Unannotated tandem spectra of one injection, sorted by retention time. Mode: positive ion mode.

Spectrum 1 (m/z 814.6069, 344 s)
ProductMz;rel. int.
756.5544;100
814.6071;20
778.5370;18
184.0727;14
719.4639;4
595.4710;4

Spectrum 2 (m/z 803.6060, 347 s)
ProductMz;rel. int.
803.6062;100
184.0730;28
745.5612;24
620.4736;7
744.4672;6
703.5781;1
785.6025;1
619.4700;1

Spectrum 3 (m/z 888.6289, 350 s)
ProductMz;rel. int.
628.5374;100
627.5345;18
830.5698;10
341.3052;7
342.3086;5

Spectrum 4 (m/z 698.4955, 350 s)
ProductMz;rel. int.
681.4766;100
547.4002;99
556.5283;60
413.3221;50
529.3835;36
267.2706;29
538.5227;22
282.2792;20
300.2877;15
264.2745;11
119.0846;6
256.2647;6
556.5626;6
520.5010;6
518.4948;6
318.2967;4

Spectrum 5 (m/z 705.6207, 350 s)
ProductMz;rel. int.
184.0732;100
185.0762;35
186.0774;15
687.5690;5
703.3527;3

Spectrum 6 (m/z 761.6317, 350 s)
ProductMz;rel. int.
705.5844;100
184.0733;62
185.0761;18
703.5784;13
186.0774;7

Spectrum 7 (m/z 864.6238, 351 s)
ProductMz;rel. int.
806.5707;100
830.5708;37
184.0730;21
864.6255;19
604.5392;6

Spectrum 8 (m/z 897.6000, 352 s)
ProductMz;rel. int.
627.5363;100
341.3062;15
703.5759;14
887.5660;12
184.0726;4

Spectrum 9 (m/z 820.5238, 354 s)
ProductMz;rel. int.
818.5717;100
768.5516;31
184.0727;22
761.4543;3

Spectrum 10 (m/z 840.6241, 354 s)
ProductMz;rel. int.
782.5703;100
840.6223;22
184.0730;12
824.5823;10
818.5693;4
820.5474;4

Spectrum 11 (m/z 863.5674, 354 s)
ProductMz;rel. int.
782.5702;100
184.0729;20
840.6234;15
603.5341;6

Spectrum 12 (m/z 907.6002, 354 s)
ProductMz;rel. int.
782.5722;100
603.5362;13
840.6188;10
863.5202;7
778.5386;4
184.0736;4

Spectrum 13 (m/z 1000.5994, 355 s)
ProductMz;rel. int.
806.5720;100
909.5460;39
1000.6019;32
782.5706;18
184.0730;10
649.5180;4
283.0190;3

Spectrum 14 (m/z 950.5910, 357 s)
ProductMz;rel. int.
756.5556;100
950.5830;38
184.0727;11
788.5352;9
811.6033;9

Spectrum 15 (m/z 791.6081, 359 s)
ProductMz;rel. int.
770.5712;100
733.5581;52
184.0727;42
778.5376;10
754.5386;6
369.3524;4
732.5552;4
370.3562;4
732.4641;4

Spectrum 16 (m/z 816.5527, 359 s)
ProductMz;rel. int.
816.5551;100
756.5558;25
627.5352;18
814.5792;16
757.4788;13
633.4848;11
758.5624;8
804.5497;6
184.0724;6
806.5752;4
799.5471;2
341.3043;1
611.5037;1
757.5638;1
621.4828;1
754.5310;1
778.5377;1
805.5518;1

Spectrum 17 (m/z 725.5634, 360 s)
ProductMz;rel. int.
705.5922;100
184.0738;38
725.5599;14
370.3546;4
666.4891;3

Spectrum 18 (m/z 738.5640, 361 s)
ProductMz;rel. int.
705.5924;100
728.5728;34
725.5607;26
738.5630;13
666.4825;8
184.0739;7
542.4902;6
669.4814;5
545.5068;4

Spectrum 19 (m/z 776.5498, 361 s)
ProductMz;rel. int.
764.5383;100
623.5063;63
705.5909;42
184.0732;24
725.5543;11
604.5376;10
738.5547;10
728.5756;10
337.2744;7
635.5043;6
728.5195;5
669.5052;4
706.5411;3
478.3219;3

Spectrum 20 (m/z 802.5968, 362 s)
ProductMz;rel. int.
780.5555;100
802.5985;71
603.5339;55
184.0733;20
792.5583;19
734.5630;13
778.5397;6
764.5450;4
775.5534;4
776.5845;3
733.4875;3
792.6296;3

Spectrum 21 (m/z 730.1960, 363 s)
ProductMz;rel. int.
681.4733;100
698.5004;26
184.0733;14
547.3992;4
413.3257;3

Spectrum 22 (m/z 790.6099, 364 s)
ProductMz;rel. int.
766.5709;100
732.5533;52
184.0731;35
754.5408;25
733.5596;12
625.5109;6
695.4579;3

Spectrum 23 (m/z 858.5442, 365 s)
ProductMz;rel. int.
184.0737;100
808.5789;80
185.0767;27
186.0781;10

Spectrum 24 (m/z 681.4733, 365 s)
ProductMz;rel. int.
681.4734;100
629.5513;20
119.0861;16
561.3742;2
133.0664;1
679.3196;1
663.4639;1
413.3284;1
199.1130;1

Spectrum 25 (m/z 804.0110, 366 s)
ProductMz;rel. int.
755.6010;100
717.5927;94
184.0730;75
755.5408;33
696.4606;10
782.5772;9
783.5656;6
745.4744;5
185.0752;4
621.4830;4
572.4777;4
550.4863;3
745.5009;3

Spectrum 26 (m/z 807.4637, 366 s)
ProductMz;rel. int.
184.0732;100
185.0753;36
805.0217;20
86.0979;4
125.0003;4
497.3432;3
496.3401;3

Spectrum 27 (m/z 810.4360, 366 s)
ProductMz;rel. int.
184.0734;100
807.5755;50
185.0762;29
186.0777;12
808.0309;3

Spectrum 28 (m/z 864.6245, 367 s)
ProductMz;rel. int.
806.5706;100
810.5887;54
184.0732;17
864.6243;17
809.5833;5

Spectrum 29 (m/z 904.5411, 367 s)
ProductMz;rel. int.
806.5707;100
904.5361;16
810.5884;14
864.6252;11
184.0727;7

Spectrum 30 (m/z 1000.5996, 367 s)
ProductMz;rel. int.
806.5717;100
904.5387;23
1000.5982;13
184.0733;8
810.5894;6
864.6243;5

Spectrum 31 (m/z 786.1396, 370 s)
ProductMz;rel. int.
184.0720;100
185.0751;24
186.0763;17
782.5713;14

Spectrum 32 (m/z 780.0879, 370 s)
ProductMz;rel. int.
184.0718;100
759.5724;29
185.0744;24

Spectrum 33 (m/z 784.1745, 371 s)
ProductMz;rel. int.
184.0717;100
185.0746;20
186.0762;4

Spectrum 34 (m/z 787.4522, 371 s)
ProductMz;rel. int.
784.5757;100
184.0718;72
783.5692;62
185.0748;19
186.0759;8

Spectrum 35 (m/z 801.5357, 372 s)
ProductMz;rel. int.
787.5866;100
784.5750;95
783.5712;52
184.0709;20
786.5777;14
186.0760;8
185.0741;7
478.3299;4

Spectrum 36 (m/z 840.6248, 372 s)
ProductMz;rel. int.
832.5865;100
782.5695;38
184.0716;37
840.6222;5

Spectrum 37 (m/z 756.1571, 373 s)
ProductMz;rel. int.
720.5538;100
184.0737;23

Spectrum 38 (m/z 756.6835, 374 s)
ProductMz;rel. int.
720.5570;100
184.0741;99

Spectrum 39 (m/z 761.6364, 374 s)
ProductMz;rel. int.
184.0743;100
185.0773;43
186.0787;31
759.1729;8
756.5588;7
187.0814;4

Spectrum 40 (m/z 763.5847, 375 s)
ProductMz;rel. int.
761.5813;100
763.5875;76
184.0742;36
185.0772;15
186.0784;15
760.5787;3

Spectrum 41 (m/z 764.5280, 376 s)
ProductMz;rel. int.
764.5306;100
579.5355;87
623.5042;80
762.5837;30

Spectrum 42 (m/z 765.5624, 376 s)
ProductMz;rel. int.
580.5387;100
624.5073;88
579.5359;69
623.5038;65

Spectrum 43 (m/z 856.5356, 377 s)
ProductMz;rel. int.
184.0744;100
808.5863;42
522.3510;4

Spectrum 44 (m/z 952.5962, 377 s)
ProductMz;rel. int.
758.5704;100
952.5983;24
856.5685;19
184.0742;16
808.5880;6

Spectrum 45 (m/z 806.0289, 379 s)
ProductMz;rel. int.
599.5040;100
740.5225;26
184.0735;24
313.2738;18

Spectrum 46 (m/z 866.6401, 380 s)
ProductMz;rel. int.
808.5860;100
820.5860;33
866.6389;18
184.0737;15

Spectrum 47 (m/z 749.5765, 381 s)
ProductMz;rel. int.
746.5706;100
184.0746;50
749.5798;23

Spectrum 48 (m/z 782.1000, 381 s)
ProductMz;rel. int.
184.0747;100
579.5373;73
768.5610;21
758.5685;9
627.5242;7
780.0964;5

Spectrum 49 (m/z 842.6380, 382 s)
ProductMz;rel. int.
784.5847;100
790.5743;33
842.6337;25
184.0744;20
649.5205;9

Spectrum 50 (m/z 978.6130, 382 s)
ProductMz;rel. int.
784.5850;100
978.6160;21
184.0746;11
842.6264;5
790.5718;3

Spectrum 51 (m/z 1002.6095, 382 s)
ProductMz;rel. int.
784.5860;100
808.5847;47
978.6152;17
1002.6156;15
184.0745;14

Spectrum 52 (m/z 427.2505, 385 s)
ProductMz;rel. int.
195.0358;100
427.2525;85
214.9866;14
179.0018;14
194.9975;14
165.0899;9
180.9833;6
265.0737;5
247.0687;5
164.9874;3
196.9714;3

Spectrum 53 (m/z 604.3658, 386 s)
ProductMz;rel. int.
427.2516;100
569.3359;41
445.3648;19
403.3550;17
587.3412;14
571.2922;9
421.1690;8
229.0065;8
487.2173;8
307.0693;7
195.0378;6
240.9820;6
323.0637;6
405.1466;5
213.0015;4
265.0760;4
238.9715;3
256.9810;3

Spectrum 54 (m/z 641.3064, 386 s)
ProductMz;rel. int.
605.3150;100
575.3051;36
427.2499;17
605.5505;13
428.2513;6
569.3342;4
641.3060;3

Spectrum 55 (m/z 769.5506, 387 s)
ProductMz;rel. int.
184.0743;100
731.6077;50
628.5287;11
713.6006;3
627.5291;3

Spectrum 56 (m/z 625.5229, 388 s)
ProductMz;rel. int.
625.5193;100
556.5327;50
538.5187;38
339.2880;11
282.2796;10
300.2882;9
264.2724;5
520.5059;4
318.3013;2
203.1806;2

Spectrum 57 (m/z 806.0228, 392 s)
ProductMz;rel. int.
797.5903;100
184.0740;43
185.0769;6

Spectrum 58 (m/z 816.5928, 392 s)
ProductMz;rel. int.
807.6349;100
816.5912;88
184.0738;46
758.5671;29
807.5541;9
748.5013;5
624.5067;5

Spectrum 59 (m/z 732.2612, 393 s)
ProductMz;rel. int.
184.0740;100
185.0768;11

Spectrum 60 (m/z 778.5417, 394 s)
ProductMz;rel. int.
732.6099;100
184.0741;28
637.5203;21
760.6122;15
731.6092;12
598.5569;7
264.2695;6

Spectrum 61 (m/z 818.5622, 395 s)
ProductMz;rel. int.
760.5867;100
184.0745;46
809.5905;14

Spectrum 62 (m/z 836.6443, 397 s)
ProductMz;rel. int.
184.0738;100
822.6029;74
185.0768;20
768.5920;7
833.9615;6
186.0780;6

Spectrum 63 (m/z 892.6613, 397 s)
ProductMz;rel. int.
836.6086;100
856.5848;49
834.5923;17
673.5207;9
797.5117;8
184.0736;6
892.6606;4

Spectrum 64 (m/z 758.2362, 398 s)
ProductMz;rel. int.
744.5909;100
184.0735;59
724.5277;17
361.2754;4

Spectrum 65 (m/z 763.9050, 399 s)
ProductMz;rel. int.
184.0738;100
185.0767;41
186.0780;29
761.1791;6
187.0809;4

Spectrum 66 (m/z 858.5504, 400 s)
ProductMz;rel. int.
774.5448;100
774.5932;59
385.2732;38
766.5551;32
625.5155;24
390.2782;17
799.5150;17
798.5268;15
763.5954;15
675.5229;12
633.5269;9
184.0738;7
602.3117;7
478.3299;6
198.0881;5
577.5195;5
504.3451;4
674.5208;4

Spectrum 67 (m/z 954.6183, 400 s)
ProductMz;rel. int.
760.5842;100
954.6137;24
858.5655;21
184.0733;12

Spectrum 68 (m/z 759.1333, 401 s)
ProductMz;rel. int.
184.0729;100
577.5201;47
718.5517;27
185.0764;8

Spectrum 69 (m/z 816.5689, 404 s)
ProductMz;rel. int.
783.5726;100
184.0740;12
724.4986;5
600.5051;4

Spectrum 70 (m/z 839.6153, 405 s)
ProductMz;rel. int.
839.6215;100
816.6101;70
783.5717;38
184.0738;19
783.6325;9
186.0775;7
185.0776;7
633.5451;6
757.5292;5
724.4903;3
758.5810;2

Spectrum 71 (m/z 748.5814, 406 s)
ProductMz;rel. int.
710.5933;100
748.5850;94
184.0751;37
548.5402;31
264.2710;31
728.6044;18
530.5344;12
728.5519;5
282.2805;5
532.5462;4
566.5596;4
587.5253;3

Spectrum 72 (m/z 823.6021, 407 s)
ProductMz;rel. int.
184.0758;100
786.6050;45
823.6066;21
524.3728;4

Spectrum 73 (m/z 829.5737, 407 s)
ProductMz;rel. int.
823.6056;100
786.5978;51
184.0753;34
526.3292;14
506.3621;8
524.3766;4

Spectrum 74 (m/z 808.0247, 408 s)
ProductMz;rel. int.
520.5090;100
264.2681;87
184.0724;79
787.6038;63
786.5975;43
788.6091;13
282.2780;13
502.4944;10
185.0754;9
252.2696;8
786.6652;5

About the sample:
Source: Mus musculus
Sample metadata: method: QTOF positive mode; treatment: Mediterranean diet (maternal); material: plasma; time: 10.1 months of age
Title: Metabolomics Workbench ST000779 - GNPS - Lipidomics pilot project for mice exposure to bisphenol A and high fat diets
